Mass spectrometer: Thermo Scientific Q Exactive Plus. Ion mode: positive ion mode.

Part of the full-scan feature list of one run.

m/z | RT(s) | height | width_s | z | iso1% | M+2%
144.982 | 1078 | 1.3e6 | 3 | - | - | -
144.982 | 1080 | 2.7e6 | 2 | - | - | -
146.980 | 1080 | 1.2e6 | 5 | - | - | -
123.080 | 1081 | 1.1e6 | 5 | 1 | 9 | -
90.977 | 1082 | 7.0e5 | 2 | - | - | -
256.300 | 1082 | 5.9e5 | 4 | 1 | 18 | -
98.512 | 1083 | 3.6e6 | 3 | - | - | -
122.096 | 1083 | 2.8e6 | 4 | 1 | 9 | -
129.988 | 1083 | 1.3e6 | 4 | - | - | -
128.107 | 1083 | 1.2e6 | 5 | 1 | 6 | -
104.071 | 1083 | 7.2e5 | 3 | - | - | -
102.128 | 1084 | 4.4e6 | 3 | 1 | 6 | -
128.143 | 1084 | 4.3e6 | 5 | 1 | 6 | -
186.981 | 1084 | 4.1e6 | 3 | - | - | -
142.159 | 1084 | 3.6e6 | 5 | 1 | 10 | -
146.980 | 1084 | 3.3e6 | 5 | 1 | 3 | -
140.996 | 1084 | 1.5e6 | 4 | - | - | -
90.091 | 1084 | 1.4e6 | 3 | - | - | -
194.118 | 1084 | 1.2e6 | 3 | - | - | -
226.012 | 1084 | 1.0e6 | 4 | - | - | -
86.060 | 1084 | 1.0e6 | 5 | - | - | -
103.955 | 1084 | 5.8e5 | 4 | - | - | -
87.044 | 1084 | 5.3e5 | 4 | - | - | -
104.107 | 1084 | 5.1e5 | 2 | - | - | -
304.894 | 1084 | 1.3e6 | 3 | 1 | 16 | -
209.946 | 1084 | 9.7e5 | 3 | - | - | -
111.522 | 1085 | 3.2e6 | 5 | - | - | -
90.507 | 1085 | 3.1e6 | 5 | - | - | -
97.969 | 1085 | 2.6e6 | 5 | - | - | -
223.988 | 1085 | 2.5e6 | 11 | - | - | -
181.988 | 1085 | 1.9e6 | 4 | - | - | -
153.993 | 1085 | 1.8e6 | 5 | - | - | -
108.517 | 1085 | 1.7e6 | 3 | - | - | -
89.008 | 1085 | 1.6e6 | 3 | - | - | -
159.969 | 1085 | 1.4e6 | 22 | - | - | -
180.990 | 1085 | 1.2e6 | 4 | - | - | -
209.013 | 1085 | 1.1e6 | 3 | - | - | -
102.034 | 1085 | 1.1e6 | 5 | - | - | -
131.533 | 1085 | 1.1e6 | 5 | - | - | -
328.915 | 1085 | 1.1e6 | 4 | - | - | -
274.274 | 1085 | 1.0e6 | 3 | - | - | -
110.518 | 1085 | 1.0e6 | 8 | - | - | -
112.519 | 1085 | 9.9e5 | 2 | - | - | -
181.014 | 1085 | 8.9e5 | 5 | - | - | -
287.888 | 1085 | 8.8e5 | 7 | - | - | -
169.977 | 1085 | 8.3e5 | 8 | - | - | -
140.962 | 1085 | 7.2e5 | 5 | - | - | -
143.981 | 1085 | 6.2e5 | 5 | - | - | -
130.533 | 1085 | 6.1e5 | 8 | - | - | -
330.915 | 1085 | 6.1e5 | 3 | - | - | -
155.990 | 1085 | 5.7e5 | 7 | - | - | -
178.991 | 1085 | 5.0e5 | 7 | - | - | -
99.014 | 1086 | 4.0e6 | 9 | - | - | -
97.514 | 1086 | 4.0e6 | 5 | - | - | -
112.967 | 1086 | 2.1e6 | 7 | 1 | 8 | 24
113.017 | 1086 | 1.9e6 | 5 | - | - | -
120.025 | 1086 | 1.6e6 | 5 | - | - | -
152.995 | 1086 | 1.4e6 | 7 | - | - | -
99.012 | 1086 | 1.4e6 | 7 | - | - | -
90.526 | 1086 | 1.2e6 | 5 | - | - | -
107.517 | 1086 | 1.1e6 | 8 | - | - | -
91.504 | 1086 | 1.0e6 | 5 | - | - | -
158.986 | 1086 | 9.6e5 | 8 | - | - | -
88.509 | 1086 | 8.6e5 | 7 | - | - | -
98.961 | 1086 | 8.4e5 | 7 | - | - | -
137.987 | 1086 | 7.8e5 | 8 | - | - | -
111.519 | 1086 | 7.6e5 | 5 | - | - | -
101.509 | 1086 | 7.3e5 | 5 | - | - | -
130.521 | 1086 | 6.6e5 | 7 | - | - | -
121.023 | 1086 | 6.5e5 | 5 | - | - | -
369.351 | 1086 | 6.4e5 | 14 | 1 | 27 | -
122.964 | 1086 | 5.5e5 | 6 | - | - | -
167.986 | 1086 | 5.4e5 | 5 | - | - | -
84.081 | 1087 | 3.0e6 | 17 | - | - | -
92.037 | 1087 | 2.9e6 | 5 | 1 | 6 | 17
172.956 | 1087 | 2.2e6 | 4 | - | - | -
117.959 | 1087 | 1.2e6 | 8 | - | - | -
131.930 | 1087 | 7.7e5 | 3 | - | - | -
174.953 | 1087 | 7.1e5 | 4 | - | - | -
99.010 | 1087 | 6.1e5 | 6 | - | - | -
131.974 | 1088 | 8.5e5 | 21 | - | - | -
272.222 | 1089 | 9.7e5 | 27 | - | - | -
200.995 | 1093 | 1.1e6 | 31 | 1 | 8 | 5
256.299 | 1097 | 2.0e6 | 3 | - | - | -
158.961 | 1108 | 2.2e6 | 22 | - | - | -
114.091 | 1109 | 3.8e6 | 101 | - | - | -
118.086 | 1112 | 2.7e6 | 6 | - | - | -
158.961 | 1116 | 2.4e6 | 6 | - | - | -
158.961 | 1119 | 2.4e6 | 7 | - | - | -
118.086 | 1120 | 3.0e6 | 10 | - | - | -
158.961 | 1126 | 2.3e6 | 3 | - | - | -
158.961 | 1129 | 2.3e6 | 5 | - | - | -
118.086 | 1130 | 3.0e6 | 5 | - | - | -
158.961 | 1133 | 2.3e6 | 8 | - | - | -
113.964 | 1133 | 1.9e6 | 43 | - | - | -
88.076 | 1134 | 1.1e6 | 35 | - | - | -
118.086 | 1147 | 3.1e6 | 17 | - | - | -
158.961 | 1148 | 2.2e6 | 8 | - | - | -
88.076 | 1153 | 1.2e6 | 19 | - | - | -
158.961 | 1159 | 2.2e6 | 9 | - | - | -
88.076 | 1164 | 1.2e6 | 8 | - | - | -
88.076 | 1167 | 1.2e6 | 16 | - | - | -
158.961 | 1168 | 2.2e6 | 6 | - | - | -
158.961 | 1174 | 2.1e6 | 5 | - | - | -
118.086 | 1174 | 2.8e6 | 5 | - | - | -
158.961 | 1179 | 2.1e6 | 16 | - | - | -
113.964 | 1180 | 1.5e6 | 6 | - | - | -
118.086 | 1184 | 2.8e6 | 12 | - | - | -
88.076 | 1184 | 1.1e6 | 10 | - | - | -
118.086 | 1189 | 2.7e6 | 4 | - | - | -
